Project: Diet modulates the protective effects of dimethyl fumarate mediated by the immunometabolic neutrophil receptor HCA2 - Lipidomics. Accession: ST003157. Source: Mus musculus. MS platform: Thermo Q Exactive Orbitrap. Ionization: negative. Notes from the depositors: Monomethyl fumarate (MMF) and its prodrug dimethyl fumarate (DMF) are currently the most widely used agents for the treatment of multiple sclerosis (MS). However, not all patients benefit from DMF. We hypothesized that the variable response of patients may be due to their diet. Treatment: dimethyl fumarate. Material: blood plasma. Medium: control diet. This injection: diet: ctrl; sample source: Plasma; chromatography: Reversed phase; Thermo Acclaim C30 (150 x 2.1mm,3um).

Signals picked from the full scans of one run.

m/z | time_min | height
1010.7637 | 16.98 | 5.0e4
736.6500 | 16.98 | 3.8e4
682.5939 | 17.01 | 3.0e5
684.6122 | 17.01 | 2.9e5
711.6289 | 17.01 | 2.8e5
709.6129 | 17.01 | 2.5e5
686.6068 | 17.01 | 1.2e5
1006.6793 | 17.01 | 8.8e4
762.6248 | 17.01 | 6.2e4
1074.6688 | 17.01 | 5.1e4
870.6624 | 17.01 | 4.7e4
938.6912 | 17.03 | 3.4e5
976.7408 | 17.03 | 9.5e4
886.7176 | 17.03 | 3.9e4
754.5804 | 17.07 | 3.9e4
780.5960 | 17.10 | 1.5e5
1147.7850 | 17.10 | 1.2e5
998.7640 | 17.10 | 1.1e5
738.6664 | 17.10 | 5.1e4
1066.7516 | 17.10 | 4.4e4
892.6498 | 17.10 | 4.2e4
1002.7556 | 17.12 | 5.5e4
692.6593 | 17.12 | 4.2e4
658.5953 | 17.15 | 4.6e5
685.6145 | 17.15 | 4.1e5
810.6431 | 17.15 | 1.2e5
723.6304 | 17.15 | 9.0e4
736.6121 | 17.15 | 6.6e4
784.5233 | 17.15 | 5.9e4
786.5213 | 17.15 | 5.5e4
706.6399 | 17.18 | 3.0e5
660.6337 | 17.18 | 1.8e5
696.6109 | 17.18 | 1.1e5
844.6476 | 17.18 | 7.5e4
512.8019 | 17.21 | 1.3e5
498.7865 | 17.21 | 1.3e5
676.3993 | 17.21 | 1.2e5
352.8549 | 17.21 | 9.8e4
648.3677 | 17.21 | 9.5e4
686.4291 | 17.21 | 9.2e4
658.3968 | 17.21 | 8.0e4
704.4311 | 17.21 | 6.8e4
500.7869 | 17.21 | 6.1e4
366.8704 | 17.21 | 6.1e4
714.4593 | 17.21 | 6.0e4
855.6005 | 17.21 | 5.9e4
772.6263 | 17.21 | 4.1e4
666.3702 | 17.21 | 3.9e4
952.7433 | 17.25 | 8.8e4
930.7011 | 17.25 | 5.0e4
914.6904 | 17.27 | 5.7e5
982.6781 | 17.27 | 1.2e5
863.7165 | 17.27 | 5.2e4
1186.6397 | 17.27 | 4.8e4
744.6092 | 17.27 | 4.5e4
984.7467 | 17.30 | 7.0e5
555.4802 | 17.30 | 1.4e5
756.5939 | 17.30 | 9.5e4
1120.7197 | 17.30 | 7.3e4
1050.6663 | 17.30 | 6.8e4
1118.6543 | 17.30 | 6.2e4
1188.7077 | 17.30 | 5.9e4
812.7021 | 17.30 | 4.6e4
974.7641 | 17.30 | 3.8e4
702.6200 | 17.33 | 7.4e5
677.5539 | 17.33 | 4.8e5
729.6391 | 17.33 | 4.1e5
1052.7334 | 17.33 | 1.3e5
780.6365 | 17.33 | 1.1e5
858.7115 | 17.33 | 9.2e4
830.5467 | 17.33 | 8.1e4
978.7594 | 17.33 | 8.1e4
756.6746 | 17.33 | 5.8e4
828.5456 | 17.33 | 5.7e4
826.6288 | 17.33 | 5.7e4
1256.6949 | 17.33 | 5.6e4
1084.7749 | 17.33 | 5.3e4
726.6638 | 17.33 | 5.2e4
822.6418 | 17.33 | 4.4e4
960.8313 | 17.33 | 4.1e4
1010.7630 | 17.36 | 2.4e5
796.5224 | 17.36 | 1.8e5
779.5403 | 17.36 | 1.7e5
748.6092 | 17.36 | 1.4e5
794.5996 | 17.36 | 1.3e5
762.5294 | 17.36 | 1.0e5
724.6504 | 17.36 | 9.8e4
762.5613 | 17.36 | 9.3e4
928.8008 | 17.36 | 8.3e4
894.6629 | 17.36 | 5.6e4
714.5438 | 17.36 | 4.8e4
765.5615 | 17.36 | 4.6e4
769.5108 | 17.40 | 1.1e5
1078.7477 | 17.40 | 5.5e4
1072.7628 | 17.40 | 5.5e4
858.6456 | 17.40 | 4.5e4
664.6285 | 17.40 | 4.4e4
941.7004 | 17.45 | 3.5e5
1009.6883 | 17.45 | 1.9e5
813.6898 | 17.45 | 1.3e5
1028.7785 | 17.45 | 4.1e4
870.7103 | 17.53 | 3.6e5
824.7044 | 17.53 | 1.3e5
887.6958 | 17.53 | 4.0e4
784.6276 | 17.55 | 7.4e4
1220.8557 | 17.55 | 4.7e4
960.7505 | 17.58 | 7.0e5
1028.7365 | 17.58 | 1.3e5
812.6605 | 17.58 | 8.3e4
1096.7241 | 17.58 | 7.2e4
1164.7117 | 17.58 | 6.5e4
708.6563 | 17.58 | 5.5e4
1191.7882 | 17.58 | 5.2e4
1232.6969 | 17.58 | 4.4e4
678.6464 | 17.61 | 1.6e5
706.6417 | 17.61 | 6.2e4
512.8028 | 17.61 | 5.5e4
632.6401 | 17.61 | 4.6e4
986.7646 | 17.65 | 4.2e5
1123.7883 | 17.65 | 1.4e5
1054.7488 | 17.65 | 8.1e4
1009.7547 | 17.65 | 4.9e4
1122.7349 | 17.65 | 4.6e4
1190.7240 | 17.65 | 4.0e4
1060.7777 | 17.65 | 3.9e4
834.6454 | 17.68 | 1.2e5
1048.7667 | 17.68 | 8.4e4
1004.7753 | 17.68 | 4.8e4
1013.7822 | 17.70 | 7.4e4
498.7873 | 17.70 | 6.7e4
1036.7781 | 17.70 | 6.5e4
900.7101 | 17.70 | 6.2e4
857.6546 | 17.70 | 4.4e4
845.6534 | 17.74 | 1.7e5
652.6288 | 17.74 | 1.2e5
982.7993 | 17.74 | 9.0e4
1149.8042 | 17.74 | 8.0e4
710.6278 | 17.74 | 4.2e4
672.6110 | 17.78 | 4.1e5
699.6299 | 17.78 | 3.4e5
786.6434 | 17.78 | 2.4e5
720.6557 | 17.78 | 1.0e5
854.6320 | 17.78 | 5.8e4
674.6493 | 17.78 | 5.7e4
800.5370 | 17.78 | 4.8e4
1028.7801 | 17.78 | 4.1e4
936.7490 | 17.80 | 7.9e4
796.6179 | 17.80 | 4.0e4
963.7660 | 17.86 | 5.1e4
716.6362 | 17.89 | 6.9e4
352.8545 | 17.89 | 5.5e4
810.6454 | 17.89 | 4.0e4
783.5261 | 17.93 | 2.7e5
680.6592 | 17.93 | 1.8e5
874.6923 | 17.93 | 1.7e5
836.6570 | 17.93 | 1.7e5
726.6651 | 17.93 | 1.5e5
773.4966 | 17.93 | 9.6e4
775.4947 | 17.93 | 5.6e4
904.6446 | 17.93 | 4.3e4
807.5701 | 17.93 | 4.1e4
845.6823 | 17.93 | 4.0e4
762.6249 | 17.95 | 4.5e5
810.5368 | 17.95 | 3.9e5
793.5548 | 17.95 | 3.4e5
808.6148 | 17.95 | 3.4e5
1334.2452 | 17.95 | 2.6e5
1344.2745 | 17.95 | 2.4e5
708.6531 | 17.95 | 2.3e5
776.5440 | 17.95 | 2.1e5
738.6641 | 17.95 | 2.0e5
776.5759 | 17.95 | 1.9e5
942.8143 | 17.95 | 1.9e5
728.5583 | 17.95 | 9.6e4
771.6651 | 17.95 | 7.4e4
392.3906 | 17.95 | 5.2e4
1024.7683 | 17.95 | 4.8e4
924.7098 | 18.00 | 1.1e5
1004.7727 | 18.03 | 1.6e5
884.7237 | 18.06 | 1.3e5
686.4288 | 18.06 | 6.9e4
1030.7892 | 18.06 | 4.6e4
859.6692 | 18.08 | 2.8e5
887.7284 | 18.08 | 1.3e5
890.6914 | 18.08 | 1.0e5
812.6591 | 18.08 | 9.4e4
892.7451 | 18.08 | 3.9e4
916.7080 | 18.15 | 1.2e5
885.6895 | 18.15 | 5.6e4
648.3684 | 18.15 | 5.6e4
704.4312 | 18.15 | 4.8e4
512.8021 | 18.15 | 4.3e4
980.7764 | 18.17 | 1.1e5
1012.7809 | 18.22 | 6.3e5
1080.7676 | 18.22 | 1.3e5
1148.7554 | 18.22 | 6.7e4
1216.7424 | 18.22 | 5.7e4
984.6979 | 18.22 | 4.3e4
1352.7170 | 18.22 | 4.2e4
859.6971 | 18.27 | 7.7e4
900.7129 | 18.27 | 7.4e4
1006.7851 | 18.27 | 5.0e4
1284.7296 | 18.27 | 4.6e4
666.6449 | 18.30 | 1.0e5
1011.7688 | 18.30 | 4.4e4
686.6266 | 18.33 | 5.1e5
713.6455 | 18.33 | 4.0e5
868.7453 | 18.33 | 1.5e5
1038.7947 | 18.33 | 1.3e5
810.6334 | 18.33 | 5.3e4
764.6430 | 18.33 | 4.9e4
814.5523 | 18.33 | 4.8e4
812.5555 | 18.33 | 4.6e4
740.6819 | 18.37 | 8.0e4
794.6266 | 18.41 | 5.3e5
1151.8207 | 18.45 | 1.1e5
694.6755 | 18.45 | 7.5e4
985.8010 | 18.45 | 5.0e4
662.6492 | 18.48 | 7.6e5
698.6264 | 18.48 | 4.4e5
725.6454 | 18.48 | 3.7e5
1056.7664 | 18.48 | 2.0e5
1124.7536 | 18.48 | 1.1e5
1192.7412 | 18.48 | 9.7e4
938.7633 | 18.48 | 8.8e4
1260.7271 | 18.48 | 8.0e4
1328.7148 | 18.48 | 6.1e4
1396.7002 | 18.48 | 5.0e4
1150.7672 | 18.48 | 4.3e4
1037.7826 | 18.48 | 4.1e4
824.5540 | 18.48 | 4.0e4
1014.7940 | 18.52 | 3.2e5
1011.8189 | 18.52 | 8.2e4
1082.7794 | 18.52 | 7.4e4
844.7450 | 18.55 | 1.0e5
870.7609 | 18.55 | 7.1e4
1010.7171 | 18.55 | 4.0e4
964.7801 | 18.65 | 1.4e5
743.6037 | 18.65 | 1.1e5
679.5716 | 18.65 | 5.7e4
991.7970 | 18.69 | 8.6e4
945.6809 | 18.69 | 4.6e4
846.7611 | 18.74 | 8.4e4
885.6888 | 18.74 | 3.8e4
814.6747 | 18.77 | 5.0e4
680.6603 | 18.81 | 1.7e5
873.6869 | 18.81 | 1.1e5
710.6711 | 18.81 | 1.1e5
1032.8123 | 18.81 | 4.4e4
505.5016 | 18.85 | 9.9e4
664.6650 | 18.85 | 5.7e4
966.7942 | 18.85 | 4.3e4
986.7180 | 18.85 | 4.2e4
738.7023 | 18.94 | 4.9e4
722.6713 | 18.99 | 1.9e5
676.6653 | 18.99 | 1.0e5
712.6426 | 18.99 | 5.1e4
1008.8050 | 18.99 | 4.2e4
1040.8100 | 19.03 | 2.2e5
731.6027 | 19.03 | 6.9e4
1108.7958 | 19.03 | 4.8e4
887.7025 | 19.11 | 1.9e5
1000.8136 | 19.11 | 6.7e4
820.7440 | 19.15 | 6.1e4
1176.8833 | 19.15 | 5.4e4
1012.7300 | 19.15 | 4.9e4
1010.8429 | 19.19 | 1.3e5
902.8404 | 19.19 | 5.6e4
916.8565 | 19.19 | 4.3e4
898.8297 | 19.19 | 3.9e4
1016.8091 | 19.24 | 2.6e5
942.8551 | 19.24 | 1.7e5
1042.8239 | 19.24 | 1.4e5
1084.7970 | 19.24 | 6.5e4
861.8562 | 19.24 | 5.7e4
1220.7688 | 19.24 | 4.7e4
762.8527 | 19.24 | 4.3e4
966.7898 | 19.29 | 7.3e4
920.8076 | 19.29 | 4.7e4
929.8447 | 19.29 | 4.5e4
877.8409 | 19.29 | 4.3e4
1122.7713 | 19.29 | 4.3e4
1152.7849 | 19.29 | 4.2e4
1447.9666 | 19.29 | 4.0e4
1081.8064 | 19.29 | 3.9e4
1013.8263 | 19.33 | 8.3e4
809.8541 | 19.33 | 5.4e4
730.8609 | 19.33 | 3.8e4
670.9037 | 19.38 | 3.9e5
725.8796 | 19.38 | 8.7e4
604.8729 | 19.38 | 4.3e4
999.7240 | 19.42 | 3.0e5
782.8349 | 19.42 | 1.8e5
660.8746 | 19.42 | 1.1e5
673.8789 | 19.42 | 9.8e4
630.8883 | 19.42 | 9.7e4
992.8103 | 19.42 | 8.8e4
932.8265 | 19.42 | 8.6e4
636.8310 | 19.42 | 4.9e4
568.8416 | 19.42 | 4.4e4
582.8830 | 19.42 | 4.0e4
988.7300 | 19.42 | 3.9e4
1018.8221 | 19.47 | 1.2e5
834.8524 | 19.47 | 6.4e4
956.8709 | 19.47 | 6.1e4
700.9147 | 19.47 | 4.7e4
724.8759 | 19.52 | 7.0e5
738.8916 | 19.52 | 3.4e5
874.8674 | 19.52 | 2.0e5
1064.8150 | 19.52 | 1.1e5
698.8757 | 19.52 | 1.0e5
986.7988 | 19.52 | 9.5e4
796.8505 | 19.52 | 9.3e4
766.8638 | 19.52 | 7.4e4
769.0913 | 19.52 | 6.5e4
837.0792 | 19.52 | 6.2e4
780.8793 | 19.52 | 4.9e4
970.8274 | 19.52 | 4.7e4
807.8839 | 19.52 | 4.5e4
848.8674 | 19.52 | 4.3e4
792.8636 | 19.56 | 4.9e5
860.8516 | 19.56 | 3.5e5
928.8396 | 19.56 | 2.8e5
714.8470 | 19.56 | 2.3e5
918.8108 | 19.56 | 1.2e5
605.8908 | 19.56 | 1.2e5
728.8625 | 19.56 | 1.1e5
1078.8313 | 19.56 | 8.2e4
864.8385 | 19.56 | 8.1e4
741.8665 | 19.56 | 7.3e4
820.8947 | 19.56 | 7.2e4
888.8835 | 19.56 | 6.9e4
784.8324 | 19.56 | 6.7e4
1054.7850 | 19.56 | 6.2e4
1200.7904 | 19.56 | 5.1e4
852.8198 | 19.56 | 5.1e4
712.8919 | 19.56 | 5.0e4
704.8198 | 19.56 | 4.9e4
1068.7994 | 19.56 | 4.6e4
1024.8599 | 19.56 | 4.5e4
905.0671 | 19.56 | 4.4e4
768.9026 | 19.56 | 4.2e4
565.5580 | 19.56 | 4.0e4
1117.8925 | 19.56 | 3.9e4
830.8413 | 19.56 | 3.9e4
646.8591 | 19.61 | 2.6e5
996.8274 | 19.61 | 1.9e5
850.8226 | 19.61 | 1.4e5
648.8563 | 19.61 | 9.4e4
1132.8028 | 19.61 | 6.3e4
632.9267 | 19.61 | 6.0e4
994.8225 | 19.61 | 5.8e4
564.9383 | 19.61 | 5.7e4
1146.8192 | 19.61 | 5.4e4
619.9062 | 19.61 | 4.8e4
644.9036 | 19.61 | 4.5e4
626.8769 | 19.61 | 4.1e4
672.8609 | 19.61 | 4.1e4
772.8075 | 19.61 | 4.0e4
726.8788 | 19.61 | 3.8e4
806.8793 | 19.66 | 2.7e5
752.9064 | 19.66 | 8.1e4
686.4266 | 19.66 | 6.1e4
676.3976 | 19.66 | 5.3e4
694.8652 | 19.66 | 4.4e4
714.4584 | 19.66 | 4.0e4
510.8823 | 19.70 | 2.4e5
684.9185 | 19.70 | 8.6e4
671.9072 | 19.70 | 5.3e4
602.9151 | 19.75 | 5.3e5
534.9269 | 19.75 | 3.9e5
452.9236 | 19.75 | 3.9e5
578.8707 | 19.75 | 3.1e5
384.9359 | 19.75 | 1.8e5
316.9480 | 19.75 | 1.7e5
466.9390 | 19.75 | 1.6e5
592.8863 | 19.75 | 1.1e5
537.9022 | 19.75 | 1.1e5
616.9304 | 19.75 | 9.9e4
548.9427 | 19.75 | 6.8e4
442.8947 | 19.75 | 6.6e4
562.8996 | 19.75 | 5.8e4
398.9515 | 19.75 | 4.4e4
469.9139 | 19.75 | 4.1e4
496.9501 | 19.75 | 4.1e4
701.1026 | 19.80 | 8.1e4
524.8982 | 19.80 | 7.6e4
1167.9063 | 19.80 | 4.3e4
306.9192 | 19.80 | 4.2e4
533.5310 | 19.89 | 9.5e4
1070.8523 | 19.89 | 5.0e4
379.1567 | 19.89 | 4.9e4
1092.9037 | 19.93 | 1.7e5
1044.8389 | 19.93 | 7.1e4
1160.8904 | 19.93 | 4.9e4
1118.9210 | 19.98 | 5.0e4
1066.8886 | 20.02 | 1.2e5
1093.8950 | 20.07 | 1.5e5
1046.8528 | 20.07 | 5.3e4
1161.8827 | 20.07 | 4.7e4
